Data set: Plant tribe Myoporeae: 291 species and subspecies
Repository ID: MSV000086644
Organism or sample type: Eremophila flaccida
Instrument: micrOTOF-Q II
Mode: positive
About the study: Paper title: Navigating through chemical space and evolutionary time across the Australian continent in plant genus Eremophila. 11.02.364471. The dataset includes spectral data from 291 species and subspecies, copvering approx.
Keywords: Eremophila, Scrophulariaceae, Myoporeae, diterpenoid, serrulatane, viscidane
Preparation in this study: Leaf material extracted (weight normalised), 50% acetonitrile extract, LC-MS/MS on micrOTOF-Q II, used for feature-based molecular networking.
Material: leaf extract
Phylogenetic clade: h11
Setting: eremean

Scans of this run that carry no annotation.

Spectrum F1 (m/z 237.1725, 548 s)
strong (>30%): 81.069 107.085 111.081 123.118 149.095 189.124 219.174
medium (5-30%): 67.054 93.070 95.086 105.070 109.102 119.085 121.062 121.101 135.119 145.097 150.097 159.115 161.130 163.111 204.149

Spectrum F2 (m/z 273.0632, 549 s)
strong (>30%): 149.023 153.018 199.074
medium (5-30%): 91.055 200.079 227.070 255.066 271.058
weak (<5%): 103.054 147.043 150.029 154.020 181.063

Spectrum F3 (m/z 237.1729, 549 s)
strong (>30%): 81.068 111.082 123.116 149.096 161.133 163.112 204.150 219.176
medium (5-30%): 69.070 95.084 97.067 105.069 107.085 109.065 109.102 121.101 133.100 135.081 135.118 145.107 150.101 220.172

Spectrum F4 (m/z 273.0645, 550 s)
strong (>30%): 149.023 153.018 199.075 271.060
medium (5-30%): 91.055 154.022 200.079 227.071 255.066
weak (<5%): 103.055 121.030 150.026

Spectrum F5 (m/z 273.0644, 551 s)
strong (>30%): 149.023 153.018 199.075 271.059
medium (5-30%): 91.054 200.079 227.070 255.065
weak (<5%): 103.055 150.026 154.021 181.063

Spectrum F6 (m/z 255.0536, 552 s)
strong (>30%): 149.025 153.018 199.075
medium (5-30%): 81.070 83.088 103.054 105.028 109.100 129.070 131.080 133.072 153.073 154.025 159.115 160.121 161.135 165.069 175.108 179.144 181.065 199.149 200.070

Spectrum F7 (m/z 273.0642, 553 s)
strong (>30%): 149.023 153.018 199.075
medium (5-30%): 91.054 200.079 227.070 255.065 271.060
weak (<5%): 103.054 150.027 154.021 181.065

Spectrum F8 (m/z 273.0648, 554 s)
strong (>30%): 149.023 153.018 199.075
medium (5-30%): 91.054 200.079 227.070 255.065 271.060
weak (<5%): 103.054 150.026 154.021 181.064

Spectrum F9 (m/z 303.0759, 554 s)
strong (>30%): 145.027 153.018 177.056 183.028 225.054 229.088
medium (5-30%): 91.054 154.023 168.002 178.058 179.037 184.030 197.057 213.057 215.074 226.061 230.093 242.059 257.082 286.051 287.052 301.076

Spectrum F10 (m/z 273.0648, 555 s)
strong (>30%): 149.023 153.018 199.076
medium (5-30%): 91.054 200.079 227.070 255.065 271.058
weak (<5%): 103.054 150.027 154.021 181.066

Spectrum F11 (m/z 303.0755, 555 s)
strong (>30%): 153.018 177.054 183.030 225.055 229.086
medium (5-30%): 91.054 145.029 146.029 154.024 168.005 178.060 179.034 197.061 213.056 226.057 242.055 257.081 270.060 285.072 286.066
weak (<5%): 184.031 230.093

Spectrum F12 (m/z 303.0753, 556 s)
strong (>30%): 153.018 183.030 225.054 229.085
medium (5-30%): 91.056 145.027 168.005 177.056 179.036 197.060 213.053 226.060 230.091 242.057 257.082
weak (<5%): 103.054 154.022 184.034 214.059 243.058 270.051

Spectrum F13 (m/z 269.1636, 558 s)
strong (>30%): 83.048 101.059 123.116 153.014
medium (5-30%): 67.053 84.058 95.086 107.087 125.089 131.096 133.097 139.007 147.117 166.997 173.136 191.143 199.074 215.065 219.205 241.062

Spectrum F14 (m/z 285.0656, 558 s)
strong (>30%): 101.060 123.116
medium (5-30%): 81.072 83.048 95.085 107.085 121.028 124.121 127.071 129.055 133.102 145.098 153.023 165.021 183.032 191.148 193.117 197.057 209.158 225.056 241.052 242.079

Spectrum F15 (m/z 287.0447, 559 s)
strong (>30%): 83.048 101.060 123.116
medium (5-30%): 68.996 81.071 83.085 95.084 102.062 107.084 121.028 121.098 124.116 127.077 129.057 149.134 153.017 153.088 165.017 191.158 213.059 241.050 258.053

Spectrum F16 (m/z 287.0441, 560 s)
strong (>30%): 101.060 121.028 123.116 153.017
medium (5-30%): 68.997 81.069 83.049 102.060 107.085 111.007 121.103 124.119 129.053 133.100 165.019 175.111 183.028 191.143 213.055 233.161 241.064 258.053

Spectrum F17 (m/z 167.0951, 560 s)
strong (>30%): 77.037 79.054 91.055 93.071 105.070 107.086 121.101
medium (5-30%): 80.059 81.032 103.054 106.077 119.057 119.084 122.105 123.082 125.098 133.073
weak (<5%): 108.085

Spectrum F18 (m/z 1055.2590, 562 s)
strong (>30%): 309.096
medium (5-30%): 163.039 291.083 292.090 310.098 747.185

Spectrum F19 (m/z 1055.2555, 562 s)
strong (>30%): 309.097
medium (5-30%): 163.038 291.087 291.151 310.103 423.108
weak (<5%): 292.090 747.204

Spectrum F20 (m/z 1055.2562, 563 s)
strong (>30%): 309.098
medium (5-30%): 163.038 291.086 310.096
weak (<5%): 311.104 423.109

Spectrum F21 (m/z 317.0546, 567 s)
strong (>30%): 302.043
medium (5-30%): 303.040 304.048
weak (<5%): 124.042 139.076 274.045

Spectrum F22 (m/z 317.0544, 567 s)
strong (>30%): 302.043
medium (5-30%): 303.044

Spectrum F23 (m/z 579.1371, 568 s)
strong (>30%): 163.039 255.066
medium (5-30%): 164.041 256.072 307.076 325.084
weak (<5%): 145.020 255.156 257.062 305.076

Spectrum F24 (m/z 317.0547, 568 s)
strong (>30%): 302.042
medium (5-30%): 303.046

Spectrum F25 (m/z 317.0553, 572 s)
strong (>30%): 302.043
medium (5-30%): 303.046

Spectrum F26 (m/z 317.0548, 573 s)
strong (>30%): 302.042
medium (5-30%): 303.047

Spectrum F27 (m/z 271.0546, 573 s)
strong (>30%): 68.996 131.048 149.020 153.019 166.997 169.013 199.078 241.049
medium (5-30%): 101.058 105.032 105.071 139.001 167.041

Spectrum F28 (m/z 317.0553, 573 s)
strong (>30%): 302.043
medium (5-30%): 303.045

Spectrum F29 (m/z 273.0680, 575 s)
strong (>30%): 131.049 169.014
medium (5-30%): 68.995 91.055 103.056 105.034 119.094 123.004 149.024 153.018 159.115 170.019 173.058 182.022 199.071 200.085 227.072 271.061
weak (<5%): 79.053 107.050 131.136 167.006

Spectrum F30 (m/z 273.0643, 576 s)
strong (>30%): 131.049 169.012 199.076
medium (5-30%): 68.997 83.085 103.054 149.020 149.057 153.021 159.117 166.993 170.020 200.084 201.166 227.075 271.056
weak (<5%): 81.065 91.068 99.035 117.078 167.028 191.173
